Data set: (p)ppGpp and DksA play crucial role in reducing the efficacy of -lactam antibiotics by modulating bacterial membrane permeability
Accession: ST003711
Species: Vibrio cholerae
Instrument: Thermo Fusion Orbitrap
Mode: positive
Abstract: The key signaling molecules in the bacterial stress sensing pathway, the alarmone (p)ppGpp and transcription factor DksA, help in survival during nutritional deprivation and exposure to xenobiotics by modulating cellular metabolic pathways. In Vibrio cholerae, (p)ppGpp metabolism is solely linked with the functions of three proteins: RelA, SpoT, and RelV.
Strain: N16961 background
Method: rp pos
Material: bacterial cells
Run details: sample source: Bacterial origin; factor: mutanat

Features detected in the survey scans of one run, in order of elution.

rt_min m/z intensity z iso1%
4.03 276.1191 1.3e4 - -
4.03 880.1899 1.2e4 - -
4.03 455.4074 5.9e3 - -
4.03 141.0659 4.2e3 - -
4.06 376.1019 3.0e4 - -
4.06 316.1868 2.2e4 - -
4.06 241.9540 6.1e3 - -
4.06 100.1122 6.0e3 - -
4.06 149.0449 5.4e3 - -
4.06 252.1887 4.9e3 - -
4.06 173.0288 4.5e3 - -
4.06 165.1274 3.8e3 - -
4.09 334.1610 2.1e4 - -
4.09 173.0787 1.4e4 - -
4.09 362.1560 1.2e4 - -
4.09 151.0966 9.5e3 - -
4.09 394.3472 4.9e3 - -
4.09 143.0816 4.5e3 - -
4.09 136.0758 4.3e3 - -
4.12 165.0910 2.8e4 - -
4.12 161.9814 1.0e4 - -
4.12 317.1821 8.4e3 - -
4.12 361.1720 7.5e3 - -
4.12 198.0373 7.2e3 - -
4.12 253.2527 5.0e3 - -
4.12 86.1047 4.9e3 - -
4.15 664.2310 2.9e4 1 32
4.15 195.1231 1.5e4 - -
4.15 468.1016 9.9e3 - -
4.15 218.2196 5.7e3 - -
4.15 237.1842 5.3e3 - -
4.15 173.1537 5.3e3 - -
4.15 150.1126 4.3e3 - -
4.18 141.0910 1.4e4 - -
4.18 203.0163 8.2e3 - -
4.18 159.1016 7.9e3 - -
4.18 322.9928 5.2e3 - -
4.18 80.9480 4.6e3 - -
4.21 128.1152 5.3e3 - -
4.21 174.1278 5.2e3 - -
4.21 241.2050 4.7e3 - -
4.21 196.0028 4.4e3 - -
4.24 562.1597 1.4e4 - -
4.24 227.0638 1.3e4 - -
4.24 464.0816 1.1e4 - -
4.24 378.1021 7.8e3 - -
4.24 222.1125 6.1e3 - -
4.24 115.0388 5.3e3 - -
4.24 442.3013 5.2e3 - -
4.27 601.6614 2.2e4 - -
4.27 793.2736 1.7e4 - -
4.27 444.0672 1.7e4 - -
4.27 120.9809 1.4e4 - -
4.27 193.0288 7.3e3 - -
4.27 211.2057 5.7e3 - -
4.30 345.2133 2.5e4 - -
4.30 463.1309 1.5e4 - -
4.30 205.0819 9.2e3 - -
4.30 201.1121 4.6e3 - -
4.32 395.6771 3.1e4 - -
4.32 244.1115 1.8e4 - -
4.32 641.6418 1.7e4 - -
4.32 638.6343 1.7e4 - -
4.32 646.6194 1.4e4 - -
4.32 208.1332 1.1e4 - -
4.32 657.6095 8.7e3 - -
4.32 100.0394 4.3e3 - -
4.35 635.6278 2.6e4 - -
4.35 620.6483 2.4e4 - -
4.35 635.1255 1.5e4 - -
4.35 631.6387 1.2e4 - -
4.35 178.9638 7.5e3 - -
4.38 186.0761 3.7e4 - -
4.38 320.0718 2.6e4 - -
4.38 138.0550 1.5e4 - -
4.38 376.6461 1.3e4 - -
4.38 405.1981 1.3e4 - -
4.38 236.2090 4.1e3 - -
4.41 215.1391 1.5e4 - -
4.41 120.9808 1.2e4 - -
4.41 329.1821 1.1e4 - -
4.41 181.0711 9.5e3 - -
4.41 192.1383 7.7e3 - -
4.41 430.0889 5.1e3 - -
4.41 128.1071 5.1e3 - -
4.44 344.1454 6.1e3 - -
4.44 597.1795 5.4e3 - -
4.44 123.0034 3.8e3 - -
4.47 374.6304 2.7e4 - -
4.47 586.1883 2.1e4 2 59
4.47 348.1767 1.9e4 - -
4.47 190.0710 5.4e3 - -
4.50 212.0530 1.7e4 - -
4.50 100.0758 1.6e4 - -
4.53 381.6383 2.3e4 - -
4.53 144.0656 2.1e4 - -
4.53 403.2301 1.0e4 - -
4.53 91.0391 5.1e3 - -
4.53 239.0949 4.8e3 - -
4.53 163.1482 4.2e3 - -
4.56 768.1227 1.6e4 - -
4.56 472.5778 1.1e4 - -
4.56 311.6873 8.4e3 - -
4.56 76.0395 7.5e3 - -
4.56 176.9845 6.3e3 - -
4.59 830.3396 2.7e4 - -
4.59 395.6771 1.8e4 - -
4.59 139.0182 1.8e4 - -
4.59 163.0390 6.1e3 - -
4.59 411.0209 5.5e3 - -
4.62 479.2432 2.2e4 - -
4.62 260.1605 2.1e4 - -
4.62 385.6954 1.3e4 - -
4.62 361.2083 6.9e3 - -
4.62 383.1677 5.4e3 - -
4.65 347.1926 1.9e4 - -
4.65 181.9872 1.6e4 - -
4.65 286.1763 1.0e4 - -
4.65 290.1711 9.4e3 - -
4.65 389.2033 8.3e3 - -
4.65 100.0839 5.5e3 - -
4.65 177.0071 5.5e3 - -
4.65 281.0513 4.9e3 - -
4.65 145.0860 4.8e3 - -
4.65 141.0659 4.8e3 - -
4.65 255.1956 4.7e3 - -
4.65 206.0669 4.0e3 - -
4.68 748.2534 1.3e4 - -
4.68 405.1246 9.8e3 - -
4.68 81.0530 5.7e3 - -
4.68 218.2196 4.9e3 - -
4.71 464.1434 1.3e4 - -
4.71 183.1015 9.6e3 - -
4.71 110.1047 5.8e3 - -
4.71 207.1591 5.5e3 - -
4.71 172.9770 5.2e3 - -
4.71 469.0990 5.2e3 - -
4.71 148.0605 5.0e3 - -
4.71 181.0020 4.5e3 - -
4.71 116.0166 4.5e3 - -
4.74 648.2725 3.0e4 - -
4.74 246.1449 2.1e4 - -
4.74 141.0910 1.4e4 - -
4.74 394.3471 5.5e3 - -
4.77 237.0793 3.2e4 - -
4.77 298.0820 1.0e4 - -
4.77 227.9383 6.2e3 - -
4.77 234.0803 5.6e3 - -
4.77 178.9638 5.3e3 - -
4.77 104.0708 5.0e3 - -
4.77 203.1278 4.8e3 - -
4.80 537.0992 3.1e4 - -
4.80 548.0902 1.2e4 - -
4.80 248.9674 6.7e3 - -
4.80 281.2476 5.2e3 - -
4.80 277.2487 5.0e3 - -
4.80 520.1396 4.7e3 - -
4.80 179.1059 4.3e3 - -
4.80 211.1330 4.1e3 - -
4.83 250.1034 3.4e4 - -
4.83 271.0327 2.4e4 - -
4.83 400.1465 1.1e4 - -
4.83 563.5548 8.3e3 - -
4.83 222.1489 6.6e3 - -
4.83 317.0293 5.9e3 - -
4.83 149.0962 5.4e3 - -
4.83 243.1955 4.9e3 - -
4.83 136.0758 4.4e3 - -
4.83 236.2090 3.7e3 - -
4.86 187.0713 2.4e4 - -
4.86 172.1413 6.7e3 - -
4.86 243.1340 6.3e3 - -
4.86 150.0060 5.3e3 - -
4.86 165.1638 4.2e3 - -
4.89 304.1868 7.9e3 - -
4.92 217.1046 2.4e4 - -
4.92 274.1762 1.9e4 - -
4.92 195.1228 1.6e4 - -
4.92 275.1239 6.4e3 - -
4.92 163.1482 4.6e3 - -
4.92 86.1047 4.5e3 - -
4.95 212.1213 1.5e4 - -
4.95 123.0442 1.0e4 - -
4.95 165.1275 7.0e3 - -
4.95 137.0595 5.1e3 - -
4.95 139.0503 4.9e3 - -
4.95 193.1223 4.1e3 - -
4.95 164.1363 3.8e3 - -
4.98 233.0591 1.7e4 - -
4.98 300.1919 1.2e4 - -
4.98 282.2792 5.3e3 - -
4.98 181.0020 4.6e3 - -
4.98 187.0965 4.5e3 - -
5.00 247.1290 2.7e4 - -
5.00 521.3355 2.2e4 - -
5.00 295.0903 9.4e3 - -
5.00 85.0286 5.2e3 - -
5.00 144.1101 4.8e3 - -
5.03 456.0462 3.8e4 2 32
5.03 519.1390 1.3e4 - -
